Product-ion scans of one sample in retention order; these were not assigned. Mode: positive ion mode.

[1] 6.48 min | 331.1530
95.0492 | 108; 107.0856 | 142; 109.1010 | 122; 113.0597 | 127; 119.0853 | 111; 131.0854 | 107; 145.1009 | 114; 157.1016 | 106
162.0195 | 151; 188.1280 | 122; 211.1112 | 108; 245.2139 | 144; 267.1380 | 108; 285.1483 | 176; 291.1196 | 153; 313.1431 | 172
313.1791 | 132; 331.1518 | 1000

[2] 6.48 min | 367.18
81.0701 | 509; 107.0855 | 467; 109.0649 | 413; 171.1172 | 395; 229.1223 | 364; 243.1388 | 389; 269.1528 | 391; 287.1636 | 451
303.1581 | 478; 305.1375 | 424; 305.1734 | 538; 315.1583 | 580; 331.1533 | 411; 333.1692 | 817; 349.1635 | 457; 351.1431 | 449
351.1803 | 728; 367.1769 | 1000

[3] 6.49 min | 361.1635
107.0855 | 95; 109.0649 | 114; 119.0857 | 92; 133.1016 | 97; 145.1014 | 89; 157.1019 | 98; 159.0808 | 87; 171.1161 | 119
173.0958 | 90; 209.1324 | 97; 255.1379 | 94; 269.1550 | 117; 297.1481 | 130; 315.1587 | 150; 343.1539 | 174; 344.1536 | 103
345.1712 | 95; 361.1637 | 1000

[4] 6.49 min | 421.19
107.0856 | 206; 121.1012 | 191; 133.1014 | 224; 159.1165 | 206; 241.1221 | 203; 255.1378 | 200; 297.1472 | 200; 311.1631 | 189
313.1415 | 191; 341.1751 | 277; 343.1544 | 191; 357.1655 | 285; 359.1851 | 239; 369.1719 | 237; 387.1833 | 344; 403.1716 | 388
405.1464 | 257; 421.1924 | 1000

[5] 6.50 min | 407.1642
93.0698 | 108; 109.0649 | 135; 113.0233 | 243; 119.0856 | 117; 133.1012 | 113; 145.1011 | 107; 157.1013 | 123; 173.0964 | 116
261.1090 | 143; 283.1326 | 108; 327.1581 | 158; 343.1542 | 133; 345.1689 | 159; 355.1537 | 117; 373.1647 | 135; 389.1554 | 167
391.1764 | 203; 407.1666 | 1000

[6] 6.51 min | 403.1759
81.0701 | 74; 87.0442 | 74; 93.0701 | 81; 97.0649 | 88; 105.0700 | 79; 107.0855 | 92; 109.0649 | 102; 109.1012 | 76
119.0857 | 106; 135.0805 | 72; 147.0804 | 78; 214.0898 | 87; 359.1836 | 80; 363.1424 | 80; 385.1637 | 111; 385.2027 | 90
386.1996 | 74; 403.1739 | 1000

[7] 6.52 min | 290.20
121.1011 | 396; 122.0600 | 422; 131.0857 | 390; 135.0801 | 558; 138.0914 | 404; 145.1013 | 486; 157.1013 | 395; 159.1169 | 539
171.1171 | 612; 173.1328 | 404; 185.0961 | 379; 185.1321 | 496; 227.1077 | 473; 231.1376 | 737; 245.1173 | 383; 245.1549 | 921
273.1127 | 696; 273.1484 | 1000

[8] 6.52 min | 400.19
107.0857 | 515; 109.0646 | 558; 119.0857 | 493; 149.0961 | 387; 181.1218 | 413; 231.1378 | 457; 259.1334 | 443; 301.1418 | 511
305.1400 | 549; 319.1534 | 646; 323.1502 | 469; 333.1335 | 437; 337.1692 | 587; 347.1486 | 494; 351.1430 | 539; 359.1472 | 573
365.1584 | 1000; 383.1760 | 512

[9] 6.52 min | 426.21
95.0493 | 414; 109.0647 | 361; 119.0856 | 439; 133.1016 | 378; 135.0805 | 389; 145.1014 | 379; 191.1068 | 395; 215.1065 | 358
229.1226 | 348; 299.1642 | 373; 313.1431 | 423; 327.1592 | 417; 331.1550 | 498; 345.1700 | 627; 363.1830 | 474; 373.1641 | 654
391.1762 | 1000; 409.1918 | 542

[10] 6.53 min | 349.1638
107.0855 | 138; 119.0857 | 139; 123.0809 | 140; 145.1010 | 153; 157.1008 | 145; 159.1170 | 156; 171.1168 | 138; 187.1120 | 132
243.1376 | 149; 257.1535 | 163; 269.1524 | 146; 285.1480 | 215; 303.1587 | 239; 313.1428 | 138; 315.1585 | 138; 331.1540 | 252
333.1701 | 165; 349.1631 | 1000

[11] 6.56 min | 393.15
107.0856 | 56; 135.0799 | 54; 145.1005 | 56; 171.1156 | 55; 187.1124 | 59; 225.1261 | 55; 261.1089 | 73; 269.1513 | 80
313.1408 | 62; 331.1508 | 88; 341.1370 | 53; 359.1481 | 89; 371.1443 | 103; 375.1356 | 68; 375.1846 | 91; 376.1794 | 61
377.1570 | 104; 393.1488 | 1000

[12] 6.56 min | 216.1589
81.0701 | 98; 93.0699 | 91; 95.0855 | 48; 97.0649 | 56; 97.1012 | 73; 107.0855 | 47; 111.1169 | 48; 121.1012 | 422
122.1044 | 51; 131.0855 | 49; 138.1277 | 131; 139.1117 | 368; 140.1150 | 45; 149.0962 | 106; 156.1384 | 132; 166.1225 | 46
184.1332 | 1000; 185.1364 | 145

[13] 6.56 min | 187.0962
83.0493 | 300; 88.0217 | 86; 95.0856 | 81; 101.0597 | 917; 102.0630 | 54; 111.0441 | 1000; 112.0473 | 103; 129.0546 | 585
130.0576 | 41; 141.0911 | 70; 146.0600 | 133; 147.0652 | 127; 174.0549 | 54; 187.0967 | 586

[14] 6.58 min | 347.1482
81.0700 | 112; 107.0854 | 142; 121.1011 | 99; 157.1017 | 123; 171.1172 | 102; 183.1169 | 106; 199.1114 | 102; 255.1381 | 130
283.1323 | 114; 283.1692 | 180; 287.1634 | 107; 301.1431 | 162; 301.1793 | 131; 311.1621 | 138; 329.1435 | 229; 329.1750 | 216
330.1742 | 146; 347.1471 | 1000

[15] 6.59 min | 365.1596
119.0856 | 218; 159.1171 | 232; 199.1117 | 233; 243.1382 | 239; 257.1536 | 226; 259.1326 | 249; 285.1480 | 258; 287.1635 | 265
301.1431 | 222; 303.1585 | 420; 319.1549 | 250; 329.1750 | 238; 331.1536 | 533; 343.1129 | 327; 347.1473 | 298; 347.1858 | 287
349.1646 | 534; 365.1569 | 1000

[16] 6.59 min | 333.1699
107.0855 | 168; 119.0856 | 163; 121.1014 | 154; 157.1016 | 156; 159.1175 | 168; 171.1170 | 153; 173.0960 | 132; 199.1120 | 136
227.1429 | 130; 241.1588 | 132; 269.1531 | 196; 287.1641 | 215; 288.1623 | 141; 293.0888 | 168; 315.1211 | 164; 315.1590 | 348
316.1581 | 162; 333.1685 | 1000

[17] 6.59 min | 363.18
107.0853 | 173; 157.1014 | 189; 171.1175 | 198; 173.0964 | 179; 185.1330 | 178; 211.1488 | 172; 257.1543 | 172; 285.1478 | 237
299.1634 | 321; 301.1429 | 187; 317.1746 | 322; 327.1583 | 219; 329.1717 | 170; 345.1691 | 409; 346.1672 | 206; 347.1485 | 255
347.1862 | 192; 363.1794 | 1000

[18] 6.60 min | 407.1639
107.0856 | 73; 119.0856 | 90; 145.1016 | 72; 255.1373 | 74; 261.1090 | 136; 283.1323 | 74; 297.1482 | 79; 327.1614 | 99
343.1532 | 86; 343.1917 | 73; 345.1692 | 148; 355.1541 | 79; 371.1848 | 81; 373.1619 | 117; 389.1591 | 81; 389.1996 | 75
391.1754 | 74; 407.1677 | 1000

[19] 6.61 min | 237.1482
93.0698 | 58; 109.0648 | 69; 119.0856 | 58; 121.0646 | 66; 121.1013 | 57; 123.0804 | 147; 131.0855 | 52; 133.1015 | 55
135.0806 | 56; 145.1013 | 52; 159.1170 | 219; 161.0963 | 53; 163.0754 | 82; 177.0911 | 69; 177.1275 | 109; 181.0863 | 110
219.1383 | 133; 237.1484 | 1000

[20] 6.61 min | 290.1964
107.0856 | 475; 119.0857 | 460; 123.0804 | 459; 135.0805 | 433; 145.1010 | 599; 147.0806 | 432; 157.1011 | 811; 159.1167 | 661
163.0752 | 429; 171.1169 | 441; 185.1321 | 616; 227.1435 | 459; 231.1375 | 693; 245.1162 | 548; 245.1548 | 834; 273.1126 | 470
273.1487 | 1000; 273.1836 | 638

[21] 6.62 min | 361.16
81.0702 | 84; 95.0855 | 91; 105.0699 | 81; 107.0856 | 81; 119.0856 | 83; 145.1013 | 92; 183.1172 | 91; 213.1274 | 79
227.1438 | 142; 255.1382 | 106; 269.1528 | 84; 297.1485 | 102; 299.1632 | 97; 315.1588 | 128; 343.1540 | 192; 344.1878 | 100
345.1703 | 99; 361.1631 | 1000

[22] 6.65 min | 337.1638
107.0857 | 229; 119.0854 | 250; 133.1011 | 273; 145.1011 | 247; 159.1166 | 285; 171.1171 | 318; 185.1325 | 218; 231.1374 | 354
245.1539 | 252; 257.1534 | 243; 259.1332 | 235; 273.1482 | 340; 291.1583 | 294; 303.1582 | 424; 315.1169 | 241; 319.1532 | 369
321.1695 | 486; 337.1624 | 1000

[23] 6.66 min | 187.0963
83.0493 | 260; 95.0855 | 53; 101.0598 | 873; 102.0630 | 58; 111.0441 | 1000; 112.0474 | 90; 129.0546 | 580; 130.0578 | 45
141.0910 | 61; 147.0652 | 145; 169.0860 | 41; 187.0966 | 587

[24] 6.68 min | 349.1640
119.0854 | 146; 159.1168 | 214; 171.1173 | 161; 173.0966 | 143; 187.1121 | 144; 201.0912 | 143; 225.1282 | 143; 243.1378 | 199
257.1531 | 202; 271.1326 | 201; 285.1483 | 302; 287.1633 | 186; 303.1582 | 236; 313.1430 | 167; 331.1537 | 395; 331.1903 | 204
333.1699 | 189; 349.1628 | 1000

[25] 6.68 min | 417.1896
93.0699 | 131; 95.0855 | 169; 105.0700 | 152; 107.0855 | 184; 109.0648 | 175; 119.0853 | 145; 123.0804 | 141; 133.1011 | 126
135.0804 | 125; 137.0595 | 118; 175.0754 | 118; 201.1275 | 112; 252.1388 | 118; 253.1420 | 187; 371.1848 | 121; 395.0233 | 229
399.1800 | 146; 417.1942 | 1000

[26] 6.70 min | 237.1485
83.0493 | 68; 93.0699 | 49; 95.0491 | 58; 109.0649 | 61; 119.0856 | 56; 121.0646 | 51; 121.1012 | 48; 123.0804 | 54
131.0856 | 51; 133.1011 | 50; 135.0803 | 66; 159.1169 | 249; 163.0754 | 88; 177.1274 | 93; 179.1072 | 60; 181.0860 | 115
219.1379 | 110; 237.1481 | 1000

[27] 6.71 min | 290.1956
93.0700 | 474; 107.0858 | 561; 109.0647 | 419; 117.0549 | 607; 119.0856 | 673; 145.1016 | 613; 157.1012 | 586; 159.1173 | 438
161.0964 | 414; 185.0959 | 528; 185.1325 | 535; 199.1117 | 457; 203.1064 | 580; 227.1434 | 438; 245.1168 | 454; 245.1556 | 706
273.1125 | 767; 273.1485 | 1000

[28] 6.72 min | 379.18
107.0855 | 425; 157.1012 | 347; 171.1167 | 396; 173.0965 | 368; 255.1386 | 454; 271.1689 | 416; 299.1634 | 506; 301.1428 | 498
315.1581 | 491; 317.1376 | 379; 317.1749 | 595; 327.1585 | 353; 333.1700 | 411; 343.1535 | 412; 345.1695 | 1000; 361.1640 | 571
363.1431 | 368; 363.1806 | 852

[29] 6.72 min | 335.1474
107.0854 | 167; 145.1011 | 154; 157.1018 | 156; 159.1171 | 171; 161.0955 | 153; 173.0964 | 148; 173.1324 | 149; 229.1229 | 182
271.1334 | 191; 271.1669 | 152; 289.1427 | 215; 289.1795 | 149; 299.1633 | 177; 301.1426 | 174; 317.1375 | 225; 317.1746 | 313
319.1540 | 206; 335.1466 | 1000

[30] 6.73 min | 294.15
105.0183 | 41; 129.0182 | 60; 133.0495 | 96; 157.0497 | 1000; 158.0530 | 103; 203.0912 | 183

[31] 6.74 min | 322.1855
107.0858 | 42; 129.0184 | 48; 131.1067 | 111; 133.0495 | 54; 157.0497 | 1000; 158.0532 | 97; 159.1171 | 51; 189.1279 | 43
199.1122 | 43; 203.0911 | 300; 217.1221 | 51; 231.1380 | 53; 245.1168 | 49; 259.1320 | 58; 287.1276 | 52; 287.1637 | 66
305.1378 | 95; 305.1742 | 75

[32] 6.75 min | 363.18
171.1176 | 182; 173.0961 | 149; 189.0906 | 146; 213.1280 | 150; 257.1544 | 169; 271.1685 | 181; 285.1474 | 184; 299.1633 | 303
301.1426 | 166; 303.1572 | 177; 317.1747 | 197; 327.1583 | 190; 329.1748 | 187; 345.1695 | 415; 346.1713 | 185; 347.1487 | 291
347.1817 | 221; 363.1791 | 1000

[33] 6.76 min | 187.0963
81.0701 | 49; 83.0493 | 255; 88.0217 | 52; 95.0856 | 73; 101.0598 | 892; 102.0631 | 53; 111.0441 | 1000; 112.0474 | 89
129.0546 | 572; 130.0579 | 52; 141.0911 | 57; 147.0653 | 139; 169.0860 | 51; 187.0966 | 616

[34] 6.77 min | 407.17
93.0697 | 53; 107.0851 | 53; 109.0648 | 62; 119.0858 | 63; 133.1008 | 61; 173.0954 | 50; 261.1095 | 148; 299.1623 | 56
327.1562 | 62; 345.1681 | 57; 355.1532 | 52; 373.1649 | 86; 375.1393 | 58; 389.1534 | 65; 389.1945 | 54; 390.1930 | 53
391.1761 | 98; 407.1650 | 1000

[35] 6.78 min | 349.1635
81.0702 | 139; 95.0857 | 139; 107.0857 | 161; 119.0853 | 171; 123.0803 | 138; 171.1170 | 141; 203.1070 | 138; 225.1279 | 153
229.1213 | 145; 257.1535 | 152; 285.1482 | 281; 303.1585 | 226; 315.1558 | 172; 331.1534 | 323; 331.1914 | 202; 332.1891 | 164
333.1698 | 265; 349.1628 | 1000

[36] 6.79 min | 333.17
81.0701 | 156; 107.0855 | 320; 109.0644 | 152; 109.1012 | 172; 119.0859 | 126; 121.1013 | 123; 145.1014 | 157; 157.1014 | 147
159.1172 | 138; 199.1118 | 140; 227.1422 | 169; 255.1373 | 163; 269.1524 | 154; 287.1636 | 253; 288.1625 | 122; 315.1585 | 307
315.1956 | 144; 333.1680 | 1000

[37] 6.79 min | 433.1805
81.0701 | 141; 83.0494 | 146; 95.0490 | 150; 105.0700 | 135; 107.0856 | 160; 119.0854 | 123; 131.0856 | 120; 133.1011 | 125
143.0854 | 126; 145.1009 | 157; 157.1010 | 151; 161.0958 | 121; 171.1172 | 133; 195.1172 | 135; 281.1525 | 125; 353.1730 | 122
415.1713 | 219; 433.1841 | 1000

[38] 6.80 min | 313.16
93.0700 | 23; 97.0648 | 25; 107.0855 | 30; 109.0649 | 23; 109.1013 | 25; 133.1013 | 23; 135.0805 | 26; 145.1011 | 22
147.0803 | 23; 153.0911 | 24; 157.1010 | 32; 163.0754 | 26; 251.1292 | 22; 255.1205 | 25; 271.1145 | 29; 279.1580 | 32
297.1336 | 22; 313.1619 | 1000

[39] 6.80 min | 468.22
81.0701 | 653; 83.0492 | 665; 95.0857 | 787; 107.0854 | 688; 109.0649 | 681; 119.0854 | 424; 121.0647 | 708; 123.0806 | 653
145.1010 | 895; 147.0808 | 659; 153.0901 | 599; 213.1275 | 712; 369.1700 | 622; 373.1656 | 799; 387.1806 | 831; 415.1729 | 759
433.1862 | 1000; 447.3478 | 791

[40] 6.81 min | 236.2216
107.0856 | 42; 111.0442 | 46; 119.0855 | 42; 125.0364 | 56; 137.0961 | 53; 139.0515 | 51; 159.1171 | 81; 177.1275 | 58
179.1068 | 118; 195.1145 | 1000; 196.1179 | 129; 219.1380 | 68

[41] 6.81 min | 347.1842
107.0855 | 170; 109.0647 | 165; 119.0856 | 189; 121.0648 | 198; 159.1168 | 202; 161.0960 | 180; 173.1325 | 166; 185.1325 | 169
229.1230 | 165; 269.1532 | 233; 283.1688 | 276; 301.1431 | 180; 301.1786 | 210; 311.1632 | 227; 329.1383 | 205; 329.1747 | 365
330.1732 | 182; 347.1854 | 1000

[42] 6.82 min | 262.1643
83.0493 | 40; 101.0597 | 147; 111.0440 | 288; 129.0546 | 151; 147.0652 | 48; 187.0965 | 1000; 188.0998 | 132; 245.1381 | 261
246.1416 | 56

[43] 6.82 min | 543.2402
267.1201 | 143; 299.1095 | 1000; 300.1127 | 146

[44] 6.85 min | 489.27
110.0964 | 48; 213.1463 | 184; 299.1094 | 1000; 300.1123 | 149

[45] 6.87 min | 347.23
93.0698 | 19; 107.0853 | 25; 121.1007 | 19; 133.1010 | 22; 147.0802 | 21; 157.1008 | 20; 171.1169 | 19; 183.1165 | 21
199.1108 | 21; 269.1527 | 22; 283.1321 | 21; 283.1681 | 27; 301.1779 | 30; 311.1632 | 24; 329.1372 | 23; 329.1737 | 40
330.1733 | 20; 347.2301 | 1000

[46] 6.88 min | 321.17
107.0855 | 111; 112.1120 | 161; 119.0855 | 120; 123.0805 | 117; 137.0960 | 104; 145.1013 | 111; 154.1227 | 206; 171.1171 | 111
175.1117 | 111; 201.1279 | 114; 215.1426 | 122; 243.1377 | 163; 257.1529 | 146; 275.1641 | 133; 285.1487 | 189; 303.1581 | 239
304.1581 | 105; 321.1678 | 1000

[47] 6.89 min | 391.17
95.0857 | 42; 109.0649 | 51; 119.0855 | 43; 133.1011 | 47; 149.0234 | 1000; 150.0270 | 85; 167.0341 | 112; 183.1173 | 49
197.1324 | 42; 313.1441 | 40; 329.1744 | 49; 347.1878 | 41; 373.1607 | 59; 375.1808 | 64; 391.1735 | 393

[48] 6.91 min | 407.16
95.0487 | 53; 95.0851 | 56; 107.0848 | 65; 109.0643 | 62; 119.0850 | 59; 145.1005 | 54; 161.0953 | 59; 261.1093 | 108
283.1677 | 52; 327.1560 | 62; 343.1891 | 77; 345.1682 | 77; 355.1515 | 60; 371.1818 | 56; 373.1618 | 99; 389.1553 | 68
391.1733 | 105; 407.1639 | 1000

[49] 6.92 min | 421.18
87.0441 | 156; 93.0700 | 184; 95.0492 | 163; 107.0856 | 182; 119.0854 | 167; 133.1008 | 246; 135.0806 | 159; 147.0803 | 179
161.0962 | 155; 170.1182 | 279; 297.1819 | 173; 341.1749 | 178; 357.1676 | 253; 359.1850 | 236; 387.1821 | 319; 403.1682 | 234
405.1910 | 169; 421.1836 | 1000

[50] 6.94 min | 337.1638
121.1010 | 223; 145.1013 | 217; 157.1010 | 275; 159.1170 | 230; 171.1168 | 254; 173.0962 | 236; 185.1323 | 214; 231.1374 | 213
245.1529 | 268; 259.1314 | 284; 273.1474 | 312; 275.1643 | 223; 291.1589 | 284; 303.1583 | 335; 319.1536 | 516; 321.1334 | 234
321.1695 | 323; 337.1624 | 1000

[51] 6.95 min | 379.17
95.0853 | 194; 107.0856 | 252; 109.0646 | 184; 133.1011 | 185; 157.1017 | 202; 171.1165 | 209; 203.1062 | 207; 269.1539 | 182
299.1632 | 227; 315.1588 | 243; 317.1743 | 386; 327.1589 | 196; 333.1703 | 204; 343.1523 | 187; 345.1700 | 348; 361.1637 | 270
363.1797 | 454; 379.1727 | 1000

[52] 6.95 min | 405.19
87.0444 | 109; 93.0701 | 133; 95.0855 | 103; 105.0697 | 103; 107.0856 | 124; 109.0648 | 101; 119.0855 | 120; 157.1016 | 120
161.0966 | 120; 171.1171 | 127; 173.0965 | 107; 199.1120 | 101; 309.1492 | 104; 341.1747 | 156; 343.1906 | 106; 369.1694 | 107
387.1795 | 174; 405.1897 | 1000

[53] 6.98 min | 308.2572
95.0857 | 428; 104.0706 | 566; 107.0856 | 411; 117.0912 | 528; 119.0853 | 350; 121.1014 | 358; 133.1014 | 372; 145.1011 | 436
159.1167 | 366; 175.1114 | 366; 203.1064 | 386; 240.1951 | 739; 245.1541 | 490; 273.1497 | 428; 273.1804 | 352; 291.1227 | 380
291.1586 | 767; 308.2576 | 1000

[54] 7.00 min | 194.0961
107.0855 | 27; 135.0440 | 106; 135.0804 | 15; 135.1168 | 14; 163.0391 | 311; 177.1272 | 13; 194.0965 | 1000

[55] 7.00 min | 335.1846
107.0854 | 216; 119.0855 | 251; 145.1010 | 264; 157.1012 | 248; 159.1169 | 205; 187.1118 | 214; 213.1275 | 205; 243.1376 | 241
257.1529 | 214; 271.1659 | 207; 273.1484 | 239; 289.1790 | 252; 301.1433 | 444; 317.1379 | 324; 317.1738 | 577; 318.1750 | 286
319.1537 | 496; 335.1835 | 1000

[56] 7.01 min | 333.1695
107.0856 | 131; 119.0855 | 149; 133.1011 | 139; 157.1014 | 157; 159.1171 | 134; 171.1167 | 155; 177.0912 | 129; 187.1118 | 122
227.1437 | 148; 255.1376 | 161; 269.1531 | 183; 270.1855 | 212; 273.1483 | 140; 287.1638 | 266; 301.1444 | 131; 315.1587 | 262
316.1595 | 126; 333.1677 | 1000

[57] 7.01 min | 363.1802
95.0493 | 164; 107.0856 | 201; 171.1171 | 197; 173.0955 | 170; 183.1170 | 194; 243.1376 | 170; 257.1530 | 172; 271.1690 | 187
285.1482 | 197; 299.1633 | 309; 301.1425 | 223; 317.1744 | 220; 327.1618 | 248; 329.1742 | 180; 345.1691 | 373; 347.1521 | 231
347.1822 | 211; 363.1793 | 1000

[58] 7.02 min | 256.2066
81.0699 | 10; 93.0698 | 7; 95.0855 | 9; 107.0858 | 12; 109.1010 | 8; 111.0442 | 12; 119.0855 | 12; 121.1012 | 8
133.1010 | 7; 147.1167 | 8; 163.0752 | 8; 179.1062 | 9; 181.1044 | 10; 197.1168 | 7; 211.1118 | 7; 232.9278 | 7
239.0700 | 7; 256.2058 | 1000

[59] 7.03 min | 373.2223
93.0701 | 16; 95.0856 | 15; 97.0649 | 13; 100.0394 | 18; 107.0856 | 18; 109.0650 | 13; 119.0858 | 19; 123.0805 | 14
133.1013 | 15; 145.1019 | 14; 163.0755 | 13; 196.1702 | 13; 213.1465 | 24; 214.1803 | 18; 281.1537 | 15; 313.2027 | 14
333.1325 | 12; 373.2206 | 1000

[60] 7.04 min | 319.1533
119.0856 | 137; 133.1012 | 132; 135.0804 | 133; 145.1014 | 203; 157.1013 | 149; 161.0963 | 144; 171.1169 | 167; 185.1322 | 127
199.1121 | 191; 213.1278 | 215; 241.1216 | 301; 255.1380 | 250; 259.1318 | 210; 273.1479 | 202; 301.1429 | 466; 301.1791 | 143
302.1447 | 148; 319.1530 | 1000

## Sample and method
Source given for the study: environmental samples
MS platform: Q Exactive
Preparation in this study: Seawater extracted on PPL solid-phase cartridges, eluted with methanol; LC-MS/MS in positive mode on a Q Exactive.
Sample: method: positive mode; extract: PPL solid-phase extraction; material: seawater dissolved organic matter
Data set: Marine DOM Hawaii K-Bay Survey
